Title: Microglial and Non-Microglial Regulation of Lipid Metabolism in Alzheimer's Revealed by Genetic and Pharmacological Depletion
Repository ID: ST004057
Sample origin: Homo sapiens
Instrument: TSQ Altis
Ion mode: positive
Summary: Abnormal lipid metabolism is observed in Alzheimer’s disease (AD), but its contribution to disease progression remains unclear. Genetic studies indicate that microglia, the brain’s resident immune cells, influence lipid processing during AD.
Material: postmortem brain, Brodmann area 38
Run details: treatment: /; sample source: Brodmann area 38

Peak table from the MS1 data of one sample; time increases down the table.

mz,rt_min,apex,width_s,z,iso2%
980.7,6.47,2.5e5,13,-,-
872.5,6.47,2.5e5,22,-,-
904.4,6.47,2.2e5,4,-,-
720.9,6.48,3.7e5,7,-,-
829.1,6.48,2.9e5,7,-,-
825.7,6.48,2.9e5,10,-,-
996.3,6.48,2.5e5,21,-,-
937.0,6.48,2.1e5,6,-,-
983.9,6.48,1.9e5,6,-,-
966.9,6.49,3.4e5,18,-,-
709.7,6.49,3.4e5,3,-,-
922.7,6.49,3.1e5,33,-,-
950.5,6.49,2.5e5,22,-,-
987.6,6.49,2.3e5,42,-,-
926.3,6.49,2.2e5,14,-,-
956.8,6.51,3.2e5,8,-,-
873.7,6.51,3.1e5,14,-,-
965.2,6.51,2.1e5,5,-,-
973.8,6.51,2.0e5,9,-,-
837.9,6.52,2.7e5,13,-,-
881.7,6.52,2.5e5,8,-,-
993.2,6.52,2.5e5,16,-,-
991.8,6.52,2.2e5,8,-,-
895.3,6.52,2.2e5,18,-,-
936.1,6.52,2.2e5,15,-,-
856.6,6.53,3.4e5,22,-,-
611.4,6.53,3.3e5,4,-,-
927.4,6.53,2.7e5,7,-,-
919.1,6.53,1.5e5,8,-,-
809.1,6.55,3.5e5,21,-,-
966.1,6.55,2.8e5,5,-,-
921.3,6.55,2.7e5,4,-,-
864.3,6.55,2.6e5,7,-,-
667.9,6.56,3.5e5,10,-,-
707.2,6.56,3.4e5,13,-,-
880.9,6.56,2.8e5,10,-,-
874.4,6.56,2.6e5,18,-,-
969.8,6.56,2.4e5,18,-,-
772.0,6.57,3.6e5,7,-,-
905.3,6.57,2.9e5,14,-,-
933.3,6.57,2.7e5,6,-,-
925.1,6.57,2.6e5,18,-,-
755.8,6.57,2.5e5,6,-,-
950.1,6.57,2.2e5,15,-,-
969.5,6.59,2.6e5,46,-,-
919.7,6.59,2.6e5,15,-,-
751.9,6.60,3.2e5,9,-,-
658.5,6.60,3.0e5,3,-,-
825.6,6.60,3.0e5,30,-,-
926.5,6.60,2.9e5,8,-,-
952.8,6.60,2.9e5,40,-,-
987.2,6.60,2.7e5,20,-,-
888.0,6.60,2.5e5,29,-,-
954.8,6.60,2.3e5,9,-,-
884.7,6.61,3.5e5,22,-,-
968.0,6.61,2.2e5,7,-,-
981.9,6.61,2.1e5,18,-,-
885.2,6.61,2.0e5,6,-,-
602.3,6.63,2.7e5,11,-,-
960.0,6.63,2.5e5,12,-,-
907.8,6.63,2.5e5,8,-,-
969.0,6.63,2.3e5,26,-,-
990.2,6.63,2.2e5,16,-,-
731.4,6.64,3.4e5,8,-,-
918.0,6.64,2.9e5,15,-,-
868.2,6.65,3.5e5,14,-,-
985.4,6.65,3.2e5,6,1,-
912.9,6.65,3.0e5,14,-,-
922.2,6.65,2.9e5,9,-,-
944.0,6.65,2.5e5,7,-,-
988.5,6.65,2.2e5,9,-,-
971.9,6.67,2.8e5,16,-,-
974.3,6.67,2.6e5,22,-,-
895.9,6.67,2.5e5,22,-,-
743.8,6.68,3.6e5,11,-,-
810.3,6.68,3.2e5,6,-,-
889.6,6.68,3.0e5,20,-,-
951.9,6.68,2.9e5,9,-,-
861.1,6.68,2.6e5,4,-,-
960.8,6.68,2.6e5,31,-,-
988.8,6.68,2.5e5,16,-,-
895.1,6.68,2.1e5,7,-,-
916.8,6.69,3.2e5,5,-,-
967.2,6.69,3.2e5,8,-,-
940.9,6.69,2.9e5,14,-,-
863.0,6.69,2.1e5,11,-,-
706.7,6.71,3.3e5,15,-,-
974.7,6.71,2.7e5,24,-,-
878.2,6.72,3.6e5,16,1,-
745.8,6.72,3.5e5,14,-,-
870.6,6.72,3.3e5,27,-,-
965.2,6.72,2.6e5,13,-,-
894.1,6.72,2.4e5,18,-,-
857.0,6.73,3.5e5,14,-,-
958.5,6.73,2.3e5,9,-,-
955.3,6.73,2.2e5,8,-,-
906.0,6.73,2.2e5,9,-,-
909.7,6.75,3.7e5,18,-,-
855.2,6.75,2.7e5,10,-,-
994.0,6.75,2.4e5,7,-,-
809.1,6.76,3.6e5,7,-,-
843.1,6.76,2.9e5,19,-,-
854.2,6.76,2.6e5,6,-,-
955.0,6.76,2.2e5,7,-,-
918.9,6.76,1.9e5,6,-,-
902.6,6.77,3.5e5,14,-,-
960.4,6.77,3.5e5,12,-,-
880.9,6.77,3.5e5,10,-,-
981.5,6.77,1.9e5,6,-,-
872.0,6.79,3.7e5,21,-,-
827.0,6.79,2.9e5,7,-,-
908.9,6.79,2.8e5,36,-,-
887.1,6.79,2.8e5,14,-,-
968.1,6.79,2.5e5,5,-,-
841.1,6.80,3.2e5,8,-,-
995.8,6.80,3.1e5,10,-,-
844.3,6.80,2.9e5,18,-,-
905.3,6.80,2.8e5,7,-,-
867.2,6.80,2.7e5,17,-,-
966.2,6.80,2.7e5,6,-,-
984.8,6.81,3.5e5,10,-,-
860.0,6.81,3.2e5,16,-,-
899.0,6.81,3.1e5,15,-,-
981.0,6.81,2.8e5,6,-,-
610.1,6.83,3.4e5,10,-,-
989.1,6.83,3.0e5,7,1,-
839.1,6.83,2.3e5,5,-,-
937.9,6.83,2.0e5,12,-,-
804.9,6.84,3.5e5,4,-,-
668.7,6.84,3.4e5,12,-,-
851.4,6.84,2.7e5,14,-,-
938.9,6.84,2.6e5,30,-,-
943.2,6.84,2.5e5,6,-,-
619.7,6.85,3.6e5,8,-,-
624.0,6.85,3.3e5,13,-,-
707.2,6.85,3.0e5,7,-,-
936.0,6.85,2.3e5,7,-,-
921.3,6.88,3.4e5,7,-,-
981.5,6.88,2.6e5,5,-,-
983.2,6.89,2.5e5,22,-,-
872.5,6.89,2.4e5,15,-,-
951.0,6.91,2.2e5,7,-,-
987.6,6.91,2.2e5,8,-,-
968.9,6.91,2.2e5,3,-,-
976.1,6.91,2.1e5,36,-,-
959.2,6.92,2.5e5,4,-,-
880.5,6.93,3.1e5,5,-,-
864.2,6.93,3.0e5,10,-,-
